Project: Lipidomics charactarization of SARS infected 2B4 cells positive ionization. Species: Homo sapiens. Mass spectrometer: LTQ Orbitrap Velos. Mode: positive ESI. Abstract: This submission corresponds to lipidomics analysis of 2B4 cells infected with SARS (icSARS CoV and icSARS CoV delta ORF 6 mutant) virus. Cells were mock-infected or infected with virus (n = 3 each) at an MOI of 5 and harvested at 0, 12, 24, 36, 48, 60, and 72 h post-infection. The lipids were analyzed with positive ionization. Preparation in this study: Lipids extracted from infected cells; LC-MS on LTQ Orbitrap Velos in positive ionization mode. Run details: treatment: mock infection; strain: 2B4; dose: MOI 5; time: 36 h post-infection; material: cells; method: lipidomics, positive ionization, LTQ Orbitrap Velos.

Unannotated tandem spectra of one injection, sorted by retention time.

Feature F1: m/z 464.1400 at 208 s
(171.132, 4)|(196.984, 3)|(198.003, 3)|(215.127, 3)|(245.112, 3)|(328.952, 3)|(366.256, 4)|(390.349, 5)|(404.170, 12)|(420.078, 3)|(422.179, 5)|(428.138, 4)|(429.182, 12)|(433.398, 4)|(446.091, 100)|(447.144, 86)|(455.369, 7)|(458.477, 10)

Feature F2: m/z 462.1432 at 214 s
(402.894, 3)|(418.205, 3)|(427.159, 3)|(429.136, 2)|(431.078, 2)|(444.017, 19)|(445.086, 100)|(453.088, 5)|(453.787, 5)|(455.315, 3)

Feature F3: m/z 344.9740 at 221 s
(288.283, 2)|(299.089, 4)|(301.196, 2)|(309.218, 3)|(315.079, 4)|(317.135, 2)|(326.140, 17)|(327.065, 100)|(328.153, 14)|(328.994, 22)

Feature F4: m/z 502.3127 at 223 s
(281.079, 31)|(299.005, 8)|(361.295, 43)|(362.737, 11)|(366.953, 8)|(415.179, 25)|(437.935, 7)|(443.138, 7)|(448.307, 8)|(458.307, 15)|(459.350, 21)|(466.199, 30)|(467.180, 12)|(484.130, 100)|(485.264, 97)|(486.091, 10)|(493.068, 16)|(493.908, 26)

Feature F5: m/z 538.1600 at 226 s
(280.996, 7)|(282.013, 4)|(283.008, 11)|(505.074, 32)|(520.092, 8)|(521.091, 100)|(522.057, 2)

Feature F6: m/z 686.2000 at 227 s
(341.088, 11)|(342.018, 9)|(343.065, 13)|(355.075, 11)|(356.143, 10)|(357.029, 14)|(429.043, 53)|(430.056, 38)|(431.060, 100)|(447.140, 4)|(600.782, 4)|(601.860, 3)|(642.501, 3)|(650.669, 4)|(655.391, 3)|(668.251, 8)|(669.143, 12)|(674.390, 5)

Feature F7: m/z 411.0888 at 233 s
(133.036, 7)|(261.024, 10)|(274.904, 58)|(323.146, 7)|(340.234, 7)|(348.267, 6)|(349.163, 7)|(353.195, 7)|(365.206, 10)|(367.300, 14)|(369.148, 63)|(370.107, 7)|(389.348, 11)|(392.320, 18)|(393.179, 100)|(394.194, 57)|(403.282, 10)|(405.200, 7)

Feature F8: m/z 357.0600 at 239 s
(115.057, 16)|(245.161, 29)|(254.176, 12)|(254.913, 6)|(265.189, 11)|(267.316, 14)|(268.138, 8)|(269.030, 46)|(281.247, 8)|(283.240, 9)|(287.072, 5)|(311.149, 10)|(321.146, 12)|(327.108, 8)|(339.100, 100)|(340.084, 31)|(348.087, 18)|(348.775, 41)

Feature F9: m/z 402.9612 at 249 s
(239.139, 4)|(268.976, 4)|(270.159, 4)|(283.211, 21)|(284.221, 4)|(326.071, 4)|(327.000, 4)|(343.203, 9)|(347.286, 4)|(359.169, 9)|(367.272, 13)|(368.302, 5)|(373.100, 12)|(385.264, 100)|(386.140, 70)|(386.923, 12)|(387.943, 48)|(394.436, 5)

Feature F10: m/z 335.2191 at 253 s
(149.008, 13)|(195.128, 8)|(205.102, 31)|(223.122, 11)|(233.090, 16)|(249.861, 5)|(261.161, 10)|(271.147, 8)|(275.097, 6)|(277.139, 5)|(289.294, 8)|(291.139, 12)|(299.173, 11)|(300.327, 6)|(305.129, 12)|(307.131, 8)|(317.237, 100)|(318.150, 32)

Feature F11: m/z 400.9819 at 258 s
(199.092, 7)|(201.190, 20)|(283.242, 11)|(299.158, 23)|(300.186, 41)|(301.206, 22)|(329.211, 21)|(341.215, 31)|(355.153, 7)|(356.126, 6)|(357.220, 8)|(359.316, 7)|(365.218, 13)|(371.164, 61)|(382.303, 13)|(383.185, 100)|(384.195, 46)|(385.796, 29)

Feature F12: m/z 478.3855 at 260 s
(337.255, 7)|(342.167, 6)|(343.195, 5)|(380.723, 5)|(418.204, 8)|(422.264, 4)|(431.157, 4)|(434.311, 4)|(435.237, 5)|(443.122, 15)|(448.160, 9)|(455.886, 4)|(460.128, 83)|(461.170, 100)|(461.992, 6)|(464.051, 7)|(469.180, 18)|(469.916, 21)

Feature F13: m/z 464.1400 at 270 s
(184.029, 11)|(198.062, 4)|(327.929, 4)|(347.741, 3)|(404.122, 6)|(405.047, 3)|(420.305, 8)|(421.051, 3)|(427.967, 5)|(429.172, 7)|(431.123, 3)|(434.190, 8)|(445.391, 6)|(446.159, 90)|(447.104, 100)|(454.850, 17)|(455.741, 15)|(457.849, 4)

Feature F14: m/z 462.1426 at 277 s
(239.043, 3)|(327.012, 2)|(424.812, 2)|(427.215, 7)|(429.088, 2)|(432.223, 3)|(434.245, 3)|(444.133, 29)|(445.164, 100)

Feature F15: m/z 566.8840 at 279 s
(359.215, 3)|(371.234, 3)|(430.844, 100)|(450.307, 3)|(469.385, 4)|(485.487, 3)|(509.451, 4)|(521.108, 3)|(522.588, 6)|(523.517, 6)|(537.252, 7)|(545.886, 4)|(548.436, 34)|(549.309, 45)|(550.206, 17)|(557.376, 7)|(558.221, 15)|(558.872, 8)

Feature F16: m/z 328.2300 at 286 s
(89.079, 3)|(133.058, 7)|(134.017, 4)|(177.141, 3)|(178.123, 3)|(222.064, 4)|(240.130, 4)|(250.957, 9)|(251.935, 9)|(252.963, 10)|(266.208, 2)|(281.086, 7)|(284.116, 3)|(293.284, 3)|(310.174, 18)|(311.155, 100)

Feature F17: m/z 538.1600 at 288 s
(281.007, 9)|(282.024, 5)|(283.012, 11)|(505.140, 36)|(520.331, 16)|(521.161, 100)|(522.013, 3)

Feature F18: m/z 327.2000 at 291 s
(89.058, 25)|(133.005, 90)|(174.949, 7)|(177.050, 49)|(195.154, 4)|(221.053, 36)|(222.029, 5)|(239.103, 29)|(250.936, 100)|(265.109, 9)|(267.171, 5)|(271.119, 5)|(281.184, 3)|(283.169, 24)|(291.144, 3)|(297.100, 3)|(309.116, 58)|(310.122, 24)

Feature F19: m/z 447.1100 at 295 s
(174.958, 3)|(307.032, 2)|(343.035, 5)|(403.364, 2)|(417.260, 4)|(429.243, 11)|(430.232, 11)|(431.074, 100)|(438.123, 7)

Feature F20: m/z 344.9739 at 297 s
(239.293, 3)|(302.110, 6)|(311.114, 2)|(327.362, 13)|(328.064, 100)|(329.133, 16)|(330.060, 3)|(337.355, 2)|(338.315, 3)

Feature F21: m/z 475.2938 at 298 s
(363.160, 11)|(415.264, 3)|(416.191, 6)|(419.209, 100)|(431.092, 3)|(445.250, 9)|(457.251, 20)|(458.233, 12)|(459.069, 2)|(466.265, 7)

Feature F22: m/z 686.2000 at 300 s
(221.193, 3)|(341.068, 4)|(342.013, 4)|(342.988, 16)|(355.044, 11)|(355.994, 5)|(356.957, 10)|(429.106, 41)|(430.050, 41)|(431.070, 100)|(446.846, 4)|(651.234, 3)|(653.189, 3)|(659.781, 3)|(668.349, 9)|(669.274, 8)|(674.426, 7)|(677.300, 3)

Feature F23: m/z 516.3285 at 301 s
(373.230, 9)|(380.005, 8)|(386.422, 9)|(427.008, 6)|(431.043, 12)|(455.276, 8)|(459.991, 10)|(472.284, 9)|(473.311, 14)|(481.218, 21)|(486.243, 9)|(487.413, 8)|(493.820, 6)|(498.312, 95)|(499.261, 100)|(506.002, 7)|(507.397, 26)|(508.561, 9)

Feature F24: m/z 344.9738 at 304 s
(241.257, 2)|(299.211, 4)|(300.174, 3)|(301.125, 4)|(309.225, 6)|(326.170, 8)|(327.129, 100)|(328.151, 77)|(328.945, 16)

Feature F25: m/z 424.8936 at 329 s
(158.908, 100)|(311.018, 8)|(330.793, 10)|(383.830, 6)|(389.017, 2)|(406.107, 12)|(407.140, 21)|(408.166, 6)|(415.709, 4)|(416.660, 2)

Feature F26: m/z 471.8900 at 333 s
(337.031, 12)|(337.971, 7)|(356.280, 2)|(357.023, 30)|(358.013, 100)|(358.730, 2)|(377.805, 53)|(378.421, 3)|(395.859, 8)|(430.855, 5)|(441.198, 4)|(453.330, 5)|(454.124, 10)|(454.813, 40)|(462.998, 6)

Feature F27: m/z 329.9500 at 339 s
(163.107, 3)|(215.948, 3)|(252.004, 3)|(252.954, 5)|(253.993, 10)|(270.252, 2)|(283.172, 3)|(284.157, 3)|(286.221, 2)|(288.854, 40)|(295.150, 3)|(300.023, 3)|(306.972, 5)|(311.176, 29)|(312.040, 100)|(312.943, 21)|(320.309, 7)|(321.019, 6)

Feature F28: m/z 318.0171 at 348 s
(151.076, 3)|(177.195, 3)|(179.166, 4)|(195.161, 6)|(202.249, 6)|(203.998, 4)|(213.208, 6)|(245.948, 3)|(249.146, 3)|(255.200, 4)|(258.151, 4)|(270.227, 8)|(272.169, 3)|(276.963, 7)|(283.219, 6)|(297.343, 3)|(300.121, 100)|(301.160, 23)

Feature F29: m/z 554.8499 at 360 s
(362.089, 3)|(440.380, 3)|(441.041, 12)|(460.871, 100)|(478.951, 11)|(494.938, 7)|(510.556, 6)|(511.312, 3)|(513.971, 16)|(519.330, 5)|(525.150, 3)|(531.993, 4)|(532.941, 5)|(536.452, 13)|(537.231, 36)|(538.359, 5)|(545.302, 3)|(546.490, 11)

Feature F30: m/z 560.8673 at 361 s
(158.912, 100)|(416.164, 8)|(424.947, 22)|(447.041, 19)|(449.076, 8)|(466.789, 19)|(499.249, 6)|(517.295, 10)|(519.939, 17)|(525.375, 10)|(528.919, 7)|(531.437, 14)|(539.323, 6)|(542.361, 21)|(543.195, 45)|(544.100, 32)|(551.746, 16)|(552.581, 26)

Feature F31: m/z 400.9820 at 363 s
(201.125, 15)|(299.113, 25)|(300.120, 30)|(301.169, 21)|(327.139, 12)|(328.177, 15)|(329.231, 12)|(341.082, 11)|(359.674, 26)|(360.744, 11)|(365.224, 13)|(371.177, 20)|(382.198, 20)|(383.164, 100)|(384.127, 62)|(385.896, 14)|(392.050, 19)|(392.812, 18)

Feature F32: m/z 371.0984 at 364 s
(129.058, 3)|(146.980, 3)|(215.153, 4)|(241.223, 5)|(259.170, 12)|(268.334, 2)|(283.146, 3)|(353.137, 13)|(354.226, 6)|(355.094, 100)|(362.422, 3)

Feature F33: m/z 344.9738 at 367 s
(226.168, 3)|(230.984, 4)|(245.157, 2)|(250.918, 16)|(285.243, 5)|(288.355, 2)|(298.921, 3)|(301.096, 3)|(303.154, 3)|(303.987, 2)|(309.240, 4)|(313.313, 2)|(315.125, 3)|(317.016, 3)|(326.244, 19)|(327.102, 100)|(328.115, 19)|(328.941, 13)

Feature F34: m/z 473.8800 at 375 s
(359.301, 15)|(360.046, 25)|(379.179, 5)|(379.820, 100)|(397.828, 21)|(413.319, 7)|(414.288, 6)|(415.220, 63)|(417.286, 7)|(429.338, 10)|(430.248, 6)|(443.370, 19)|(455.237, 63)|(456.179, 69)|(456.927, 81)|(464.517, 17)|(465.484, 20)|(467.999, 5)

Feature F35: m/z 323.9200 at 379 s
(221.205, 7)|(242.235, 5)|(249.091, 4)|(253.186, 100)|(254.120, 11)|(264.060, 6)|(267.069, 5)|(277.162, 4)|(278.215, 10)|(280.103, 7)|(287.161, 4)|(289.119, 12)|(293.071, 4)|(296.206, 12)|(305.165, 41)|(306.072, 46)|(307.099, 36)|(314.910, 9)

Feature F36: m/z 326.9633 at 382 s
(133.097, 13)|(174.963, 11)|(177.022, 5)|(210.095, 6)|(211.158, 9)|(212.186, 18)|(213.020, 6)|(250.939, 100)|(255.064, 25)|(256.101, 52)|(257.171, 8)|(265.073, 5)|(281.180, 8)|(296.875, 6)|(308.218, 10)|(309.105, 89)|(310.122, 12)|(326.960, 9)

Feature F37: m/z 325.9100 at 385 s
(151.038, 2)|(165.023, 7)|(209.021, 9)|(211.085, 30)|(212.091, 5)|(233.109, 3)|(255.107, 100)|(256.122, 13)|(279.136, 5)|(280.237, 2)|(307.172, 3)|(308.189, 5)|(309.106, 5)

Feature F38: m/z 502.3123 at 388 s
(361.256, 32)|(388.038, 8)|(407.884, 9)|(415.032, 10)|(442.148, 7)|(458.185, 5)|(459.342, 15)|(460.805, 67)|(461.883, 55)|(466.076, 10)|(467.214, 8)|(472.429, 5)|(478.960, 9)|(479.885, 13)|(484.413, 74)|(485.337, 100)|(492.821, 6)|(493.706, 10)

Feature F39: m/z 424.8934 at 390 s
(158.890, 100)|(310.143, 4)|(311.086, 6)|(330.985, 7)|(365.077, 3)|(379.271, 3)|(381.122, 3)|(383.734, 8)|(389.174, 4)|(395.171, 3)|(406.116, 15)|(407.107, 39)|(408.013, 5)|(415.396, 2)

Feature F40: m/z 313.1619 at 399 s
(195.117, 100)|(195.874, 2)|(205.075, 2)|(225.180, 4)|(237.179, 5)|(239.204, 5)|(253.070, 2)|(255.106, 18)|(267.114, 4)|(271.152, 7)|(281.231, 3)|(285.063, 2)|(295.088, 53)|(296.215, 4)

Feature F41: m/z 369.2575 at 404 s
(165.063, 23)|(195.035, 18)|(209.030, 24)|(241.124, 6)|(247.163, 10)|(255.096, 100)|(256.014, 5)|(271.242, 6)|(275.140, 8)|(277.201, 8)|(281.144, 9)|(299.099, 100)|(309.196, 7)|(325.223, 5)|(327.072, 12)|(333.229, 5)|(351.166, 42)|(352.111, 11)

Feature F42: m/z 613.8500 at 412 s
(355.046, 5)|(356.027, 10)|(357.011, 15)|(358.008, 13)|(358.978, 5)|(499.217, 4)|(500.139, 8)|(519.283, 2)|(570.186, 4)|(572.795, 100)|(577.638, 3)|(579.204, 6)|(590.772, 17)|(595.371, 15)|(596.092, 41)|(596.987, 27)|(598.024, 4)|(604.744, 3)

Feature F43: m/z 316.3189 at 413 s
(195.165, 19)|(204.002, 3)|(211.224, 29)|(214.047, 21)|(226.147, 4)|(256.000, 4)|(257.047, 4)|(270.160, 7)|(272.057, 6)|(273.986, 3)|(274.975, 5)|(281.155, 6)|(285.281, 3)|(285.987, 5)|(287.146, 5)|(298.184, 78)|(299.113, 100)|(300.144, 4)

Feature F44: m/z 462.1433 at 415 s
(361.368, 3)|(367.855, 9)|(368.950, 3)|(402.156, 3)|(403.037, 3)|(418.277, 5)|(420.264, 3)|(420.896, 9)|(426.251, 3)|(427.179, 20)|(432.216, 8)|(439.936, 5)|(443.069, 4)|(444.138, 64)|(445.076, 100)|(445.862, 4)|(452.990, 10)|(453.860, 9)

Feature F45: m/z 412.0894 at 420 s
(279.122, 7)|(298.088, 22)|(323.150, 33)|(330.079, 17)|(342.219, 13)|(350.371, 8)|(352.165, 12)|(355.218, 10)|(366.192, 7)|(371.054, 17)|(376.419, 9)|(377.295, 13)|(382.227, 7)|(393.348, 18)|(394.322, 100)|(395.225, 95)|(395.876, 10)|(403.016, 8)

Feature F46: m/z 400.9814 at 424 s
(201.122, 14)|(287.150, 18)|(300.210, 22)|(311.273, 10)|(327.082, 8)|(329.182, 19)|(355.199, 21)|(357.117, 12)|(359.032, 8)|(360.105, 10)|(365.184, 14)|(371.136, 29)|(373.303, 8)|(382.230, 14)|(383.196, 100)|(384.124, 36)|(385.887, 28)|(392.092, 13)

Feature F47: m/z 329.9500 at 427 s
(187.047, 4)|(215.182, 5)|(225.157, 4)|(229.212, 4)|(252.988, 5)|(254.036, 9)|(256.238, 4)|(273.209, 4)|(283.192, 7)|(284.249, 8)|(288.901, 32)|(294.187, 4)|(301.145, 5)|(311.163, 67)|(312.158, 100)|(313.054, 56)|(320.328, 7)|(321.361, 6)

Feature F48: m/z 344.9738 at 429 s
(226.273, 2)|(250.929, 3)|(271.070, 3)|(273.051, 2)|(285.176, 2)|(288.145, 3)|(289.117, 5)|(299.125, 6)|(301.275, 2)|(303.111, 3)|(304.055, 2)|(309.203, 5)|(313.223, 4)|(314.950, 5)|(326.111, 14)|(327.096, 100)|(328.090, 15)|(328.988, 12)

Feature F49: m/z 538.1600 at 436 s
(281.043, 6)|(282.039, 5)|(283.048, 8)|(433.304, 2)|(477.816, 5)|(496.729, 13)|(497.774, 5)|(503.440, 2)|(505.084, 28)|(514.877, 3)|(519.261, 5)|(520.140, 31)|(521.111, 100)|(521.992, 7)|(522.971, 2)|(529.396, 2)

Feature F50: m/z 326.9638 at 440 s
(174.951, 7)|(177.072, 6)|(211.061, 5)|(212.112, 9)|(250.982, 100)|(253.127, 11)|(255.121, 10)|(256.099, 24)|(257.159, 5)|(267.184, 6)|(269.203, 9)|(271.151, 9)|(281.218, 10)|(283.216, 9)|(297.115, 11)|(308.176, 15)|(309.129, 83)|(310.090, 6)

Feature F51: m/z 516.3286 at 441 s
(379.879, 14)|(402.035, 12)|(403.105, 11)|(456.088, 19)|(460.202, 11)|(472.250, 13)|(474.229, 15)|(474.836, 75)|(475.804, 31)|(481.132, 30)|(486.168, 17)|(492.872, 12)|(493.888, 10)|(498.180, 88)|(499.122, 100)|(499.890, 17)|(506.933, 30)|(507.732, 18)

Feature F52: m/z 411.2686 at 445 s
(243.141, 6)|(265.075, 9)|(271.216, 7)|(297.064, 12)|(327.998, 7)|(341.232, 7)|(351.106, 8)|(355.160, 7)|(365.224, 44)|(367.264, 19)|(369.283, 19)|(370.026, 8)|(375.189, 10)|(376.172, 9)|(381.353, 5)|(393.165, 100)|(394.127, 29)|(402.378, 12)

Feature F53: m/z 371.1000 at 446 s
(129.089, 4)|(147.109, 4)|(177.146, 2)|(215.147, 5)|(241.110, 5)|(259.146, 15)|(268.285, 5)|(283.136, 2)|(301.094, 6)|(325.144, 3)|(327.253, 2)|(335.204, 3)|(341.147, 2)|(343.207, 2)|(353.188, 26)|(354.135, 6)|(355.056, 100)|(362.370, 3)

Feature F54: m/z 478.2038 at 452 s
(119.095, 5)|(337.367, 6)|(364.001, 8)|(383.965, 6)|(418.197, 13)|(419.328, 5)|(432.299, 5)|(434.262, 6)|(436.833, 81)|(437.913, 6)|(443.277, 19)|(448.237, 19)|(454.729, 17)|(455.906, 7)|(460.075, 100)|(461.127, 79)|(461.928, 28)|(468.975, 11)

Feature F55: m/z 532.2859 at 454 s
(411.077, 14)|(412.078, 10)|(445.199, 22)|(472.123, 31)|(487.378, 9)|(488.279, 14)|(490.982, 12)|(491.950, 10)|(497.284, 26)|(501.273, 11)|(502.270, 46)|(504.188, 22)|(505.252, 14)|(514.304, 96)|(515.202, 100)|(516.065, 15)|(523.122, 33)|(523.986, 26)

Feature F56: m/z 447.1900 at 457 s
(119.058, 16)|(120.142, 5)|(151.098, 3)|(174.884, 6)|(279.142, 5)|(332.931, 4)|(342.977, 3)|(391.148, 3)|(401.259, 6)|(403.117, 5)|(411.149, 4)|(417.200, 8)|(428.467, 3)|(429.189, 55)|(430.116, 18)|(431.071, 100)|(437.908, 5)|(438.924, 7)

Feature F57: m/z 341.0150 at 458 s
(171.130, 5)|(251.146, 10)|(252.164, 5)|(265.196, 4)|(267.213, 6)|(271.135, 7)|(281.085, 10)|(285.175, 10)|(295.263, 12)|(297.128, 7)|(305.118, 9)|(309.177, 5)|(313.127, 7)|(322.157, 18)|(323.157, 100)|(324.055, 16)|(324.917, 10)|(325.980, 9)

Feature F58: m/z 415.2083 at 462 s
(91.024, 3)|(119.048, 100)|(126.983, 6)|(133.025, 5)|(151.039, 2)|(227.094, 2)|(247.144, 3)|(277.070, 8)|(279.141, 4)|(295.081, 26)|(397.143, 13)|(398.126, 3)

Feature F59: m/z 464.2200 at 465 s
(313.175, 3)|(318.149, 2)|(330.289, 7)|(375.102, 3)|(386.147, 3)|(402.159, 4)|(404.165, 9)|(405.070, 3)|(407.226, 5)|(408.244, 9)|(423.036, 4)|(428.287, 3)|(429.228, 8)|(445.010, 3)|(446.155, 82)|(447.132, 100)|(454.924, 9)|(455.899, 13)

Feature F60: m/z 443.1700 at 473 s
(119.040, 45)|(132.982, 12)|(147.015, 6)|(158.943, 16)|(251.060, 7)|(279.086, 27)|(280.961, 7)|(293.071, 35)|(297.181, 11)|(309.067, 12)|(383.306, 7)|(397.167, 10)|(401.844, 9)|(413.203, 33)|(425.160, 100)|(426.170, 15)|(434.047, 8)|(434.938, 7)
